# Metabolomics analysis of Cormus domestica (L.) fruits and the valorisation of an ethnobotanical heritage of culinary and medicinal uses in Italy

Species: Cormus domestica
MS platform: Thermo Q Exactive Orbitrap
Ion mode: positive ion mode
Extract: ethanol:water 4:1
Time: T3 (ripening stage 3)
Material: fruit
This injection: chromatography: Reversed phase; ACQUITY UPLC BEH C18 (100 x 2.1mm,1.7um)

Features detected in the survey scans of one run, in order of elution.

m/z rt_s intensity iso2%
430.3216 397 1.8e6 -
428.7564 397 6.8e6 -
441.1728 397 3.7e6 -
830.5509 397 2.3e6 -
427.2577 397 2.2e6 -
409.7984 397 8.6e5 -
452.7763 398 2.6e6 -
423.2575 398 1.8e6 -
251.1250 398 1.5e6 -
79.0752 398 1.5e6 -
74.0599 398 1.2e6 -
575.4323 398 4.3e6 -
837.6525 398 1.8e6 20
383.9569 398 1.7e6 -
141.1272 398 1.0e6 -
586.4234 398 9.6e5 -
115.0388 398 9.0e5 -
353.1451 399 2.2e6 -
209.1534 399 3.0e6 -
299.1100 399 2.7e6 -
231.1353 399 1.5e6 -
191.1428 399 1.5e6 -
137.1323 399 9.8e5 -
277.1281 399 9.2e5 -
340.2592 399 1.1e6 -
165.0909 399 1.0e6 -
509.8852 400 4.0e6 -
520.8760 400 3.4e6 -
301.1626 400 2.7e6 -
355.1724 400 1.3e6 -
143.0336 400 9.5e5 -
297.1672 400 1.1e6 -
295.1878 401 1.8e6 -
197.1142 401 1.1e6 -
327.1776 401 1.0e6 -
207.1352 401 4.1e6 -
253.1406 401 3.1e6 -
185.1534 401 1.9e6 -
269.1356 401 1.8e6 -
213.1483 401 1.5e6 -
211.0936 401 1.3e6 -
263.1251 401 1.2e6 -
167.1428 401 1.9e6 -
237.1094 401 8.9e5 -
134.9962 402 5.5e6 -
129.0520 402 3.9e6 -
293.1720 402 9.0e5 -
367.1724 403 1.1e6 -
331.2087 403 2.0e6 -
293.1357 403 3.6e6 -
339.1411 403 1.5e6 -
373.1467 403 1.2e6 -
397.1829 403 8.5e5 -
323.1462 404 3.1e6 -
325.1619 404 1.4e6 -
318.1908 404 1.0e6 -
140.0680 404 9.6e5 -
143.0335 404 8.8e5 -
346.2220 404 8.5e5 -
173.9847 404 2.9e6 -
381.1880 404 1.7e6 -
350.2169 404 9.4e5 -
327.1411 405 5.7e6 -
321.1670 405 9.1e5 -
279.1565 405 2.3e6 -
351.1775 405 9.8e5 -
365.1932 405 9.0e5 -
311.1463 406 2.4e6 -
631.9746 406 1.8e6 -
642.9655 406 1.4e6 -
436.3067 406 1.1e6 -
653.9564 406 9.7e5 -
421.6520 406 1.4e6 -
117.0908 406 1.3e6 -
385.1829 406 9.1e5 -
337.1619 407 9.7e5 -
207.1353 407 6.9e6 -
167.1428 407 3.0e6 -
185.1534 407 2.9e6 -
143.0335 407 9.5e5 -
173.9847 408 2.9e6 -
239.1615 408 2.0e6 -
377.9539 408 1.6e6 -
392.6084 408 1.2e6 -
277.1409 408 4.0e6 -
566.4273 408 3.0e6 -
367.1361 408 2.9e6 -
577.4182 408 2.7e6 -
385.2812 408 1.2e6 -
195.0988 409 3.7e6 -
155.1064 409 3.2e6 -
369.1880 409 2.1e6 -
453.2092 409 9.5e5 -
158.1538 409 2.5e6 -
137.0959 409 1.5e6 -
255.1588 409 1.4e6 -
295.1515 410 5.1e6 -
334.2591 410 1.9e6 -
689.4934 410 9.6e5 -
320.2582 410 1.9e6 -
